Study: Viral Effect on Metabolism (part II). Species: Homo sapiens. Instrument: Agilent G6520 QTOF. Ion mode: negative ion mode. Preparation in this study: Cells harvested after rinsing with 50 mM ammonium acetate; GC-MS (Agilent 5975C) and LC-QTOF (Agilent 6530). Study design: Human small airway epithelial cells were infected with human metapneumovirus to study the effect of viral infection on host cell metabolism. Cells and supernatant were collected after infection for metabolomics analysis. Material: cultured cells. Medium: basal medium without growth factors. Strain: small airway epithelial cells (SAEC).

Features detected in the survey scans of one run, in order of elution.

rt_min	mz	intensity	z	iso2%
10.12	390.250	9.4e2	-	-
10.12	275.221	9.0e2	-	-
10.14	173.958	1.5e3	-	-
10.14	341.029	7.9e2	-	-
10.17	155.947	9.7e2	-	-
10.19	263.046	1.0e3	-	-
10.19	194.057	8.9e2	-	-
10.19	325.183	8.4e2	-	-
10.22	223.045	9.8e2	-	-
10.24	248.050	1.3e3	-	-
10.24	269.047	1.1e3	-	-
10.27	414.252	1.4e3	1	-
10.27	365.260	9.1e2	-	-
10.27	449.286	8.7e2	-	-
10.27	591.338	7.9e2	-	-
10.29	156.954	1.4e3	-	-
10.29	472.253	9.1e2	-	-
10.29	446.269	7.8e2	-	-
10.31	447.272	1.3e3	-	-
10.32	318.148	8.6e2	-	-
10.32	475.301	7.6e2	-	-
10.34	344.982	1.1e3	-	-
10.34	580.963	7.8e2	-	-
10.36	262.074	9.5e2	-	-
10.36	234.996	8.1e2	-	-
10.39	211.064	1.2e3	-	-
10.39	174.956	1.1e3	-	-
10.39	244.984	9.0e2	-	-
10.39	101.023	8.8e2	-	-
10.39	263.103	8.8e2	-	-
10.39	183.007	7.7e2	-	-
10.39	630.958	7.5e2	-	-
10.41	463.289	7.6e2	-	-
10.42	318.145	8.0e2	-	-
10.44	235.001	8.4e2	-	-
10.44	244.981	8.0e2	-	-
10.46	215.036	1.5e3	-	-
10.46	223.045	9.1e2	-	-
10.46	354.854	8.4e2	-	-
10.47	388.138	8.2e2	-	-
10.47	390.254	8.1e2	-	-
10.47	258.923	7.6e2	-	-
10.49	434.291	1.3e3	-	-
10.49	497.275	9.9e2	-	-
10.49	210.918	8.5e2	-	-
10.49	470.260	8.3e2	-	-
10.51	473.288	1.1e3	-	-
10.51	755.457	1.0e3	-	-
10.51	165.023	9.3e2	-	-
10.52	135.029	8.9e2	-	-
10.54	487.278	8.6e2	-	-
10.56	254.961	7.6e2	-	-
10.57	225.080	1.3e3	-	-
10.57	194.983	1.1e3	-	-
10.57	263.041	1.0e3	-	-
10.57	780.028	9.6e2	-	-
10.57	112.986	9.2e2	-	-
10.57	391.241	8.4e2	-	-
10.59	248.049	1.2e3	-	-
10.59	196.995	9.7e2	-	-
10.61	365.257	1.3e3	-	-
10.61	461.288	1.0e3	-	-
10.61	494.296	8.4e2	-	-
10.61	417.267	7.8e2	-	-
10.62	388.815	8.6e2	-	-
10.64	607.382	1.7e3	-	-
10.64	317.093	9.4e2	-	-
10.66	174.956	1.1e3	-	-
10.66	472.248	9.3e2	-	-
10.67	253.068	1.2e3	-	-
10.67	291.098	1.2e3	-	-
10.67	156.988	8.8e2	-	-
10.67	609.358	8.3e2	-	-
10.69	470.252	1.2e3	-	-
10.69	388.137	8.4e2	-	-
10.69	304.168	8.3e2	-	-
10.71	461.289	9.4e2	-	-
10.71	254.957	8.2e2	-	-
10.72	258.919	9.4e2	-	-
10.74	253.071	1.6e3	-	-
10.74	220.887	1.0e3	-	-
10.74	515.292	9.1e2	-	-
10.76	327.016	1.1e3	-	-
10.76	220.064	1.1e3	-	-
10.76	511.304	7.5e2	-	-
10.77	183.007	9.4e2	-	-
10.79	94.981	1.2e3	-	-
10.79	463.286	9.1e2	-	-
10.79	352.854	9.0e2	-	-
10.79	608.381	8.9e2	-	-
10.79	196.993	8.2e2	-	-
10.79	223.035	7.7e2	-	-
10.80	289.073	1.2e3	-	-
10.80	286.903	9.4e2	-	-
10.80	261.124	8.6e2	-	-
10.80	475.300	8.6e2	-	-
10.80	386.818	8.3e2	-	-
10.82	286.103	1.2e3	-	-
10.82	261.056	1.1e3	-	-
10.82	489.286	9.1e2	-	-
10.84	277.010	9.5e2	-	-
10.84	461.291	9.0e2	-	-
10.85	351.095	9.7e2	-	-
10.85	471.263	9.1e2	-	-
10.85	311.169	7.9e2	-	-
10.87	418.251	8.3e2	-	-
10.89	156.956	1.7e3	-	-
10.89	448.262	9.9e2	-	-
10.89	391.241	8.7e2	-	-
10.90	495.277	8.9e2	-	-
10.92	286.098	1.3e3	-	-
10.92	199.170	1.2e3	-	-
10.92	246.899	1.2e3	-	-
10.92	497.280	9.3e2	-	-
10.92	263.044	8.5e2	-	-
10.92	292.985	8.2e2	-	-
10.95	234.047	1.1e3	-	-
10.95	82.975	8.7e2	-	-
10.95	435.283	8.7e2	-	-
10.95	235.109	8.7e2	-	-
10.95	448.269	8.3e2	-	-
10.95	365.253	7.7e2	-	-
10.97	350.866	1.2e3	-	-
10.97	400.867	9.2e2	-	-
10.99	244.905	1.7e3	-	-
10.99	497.272	9.1e2	-	-
10.99	494.295	8.6e2	-	-
10.99	305.027	7.8e2	-	-
11.00	165.031	1.1e3	-	-
11.00	142.020	1.1e3	-	-
11.02	248.049	1.2e3	-	-
11.02	609.362	9.3e2	-	-
11.05	334.895	1.3e3	-	-
11.05	291.102	1.1e3	-	-
11.05	530.965	8.8e2	-	-
11.07	449.288	1.0e3	-	-
11.09	432.264	1.5e3	-	-
11.09	448.263	1.0e3	-	-
11.09	174.955	9.3e2	-	-
11.09	277.010	9.2e2	-	-
11.10	254.960	1.1e3	-	-
11.10	461.286	1.0e3	-	-
11.10	435.277	8.0e2	-	-
11.12	198.964	1.7e3	-	-
11.12	339.030	1.3e3	-	-
11.12	487.285	1.1e3	-	-
11.12	471.265	7.7e2	-	-
11.14	416.839	8.1e2	-	-
11.15	487.279	1.2e3	-	-
11.15	591.330	8.4e2	-	-
11.15	463.280	8.3e2	-	-
11.15	217.004	7.7e2	-	-
11.17	164.977	1.5e3	-	-
11.17	289.077	1.1e3	-	-
11.17	265.149	7.8e2	-	-
11.19	116.073	8.9e2	-	-
11.19	325.186	7.9e2	-	-
11.19	360.990	7.8e2	-	-
11.20	291.098	1.1e3	-	-
11.20	156.987	1.0e3	-	-
11.20	609.353	9.4e2	1	-
11.22	275.105	1.2e3	-	-
11.22	461.291	1.0e3	-	-
11.22	162.961	1.0e3	-	-
11.24	473.279	1.4e3	-	-
11.24	459.309	1.3e3	-	-
11.24	388.135	8.9e2	-	-
11.24	594.958	7.8e2	-	-
11.25	180.951	9.2e2	-	-
11.25	262.073	8.8e2	-	-
11.25	119.135	8.5e2	-	-
11.27	246.899	1.2e3	-	-
11.27	514.298	1.1e3	-	-
11.27	176.928	9.9e2	-	-
11.29	487.285	1.2e3	-	-
11.29	253.070	1.2e3	-	-
11.30	291.101	1.1e3	-	-
11.32	225.080	9.1e2	-	-
11.34	257.046	1.7e3	-	-
11.34	394.976	9.9e2	-	-
11.34	261.124	7.9e2	-	-
11.35	487.275	1.3e3	-	-
11.37	253.219	1.1e3	-	-
11.37	472.253	1.1e3	-	-
11.37	494.286	8.2e2	-	-
11.39	475.294	9.5e2	-	-
11.40	513.291	1.0e3	-	-
11.40	286.102	9.3e2	-	-
11.40	276.050	9.1e2	-	-
11.40	495.272	9.0e2	-	-
11.40	344.991	8.3e2	-	-
11.42	244.985	8.2e2	-	-
11.45	220.887	1.2e3	-	-
11.45	365.257	1.1e3	-	-
11.45	501.254	8.3e2	-	-
11.45	317.092	7.8e2	-	-
11.45	159.010	7.7e2	-	-
11.45	476.318	7.6e2	-	-
11.47	461.288	1.3e3	-	-
11.47	215.038	1.1e3	-	-
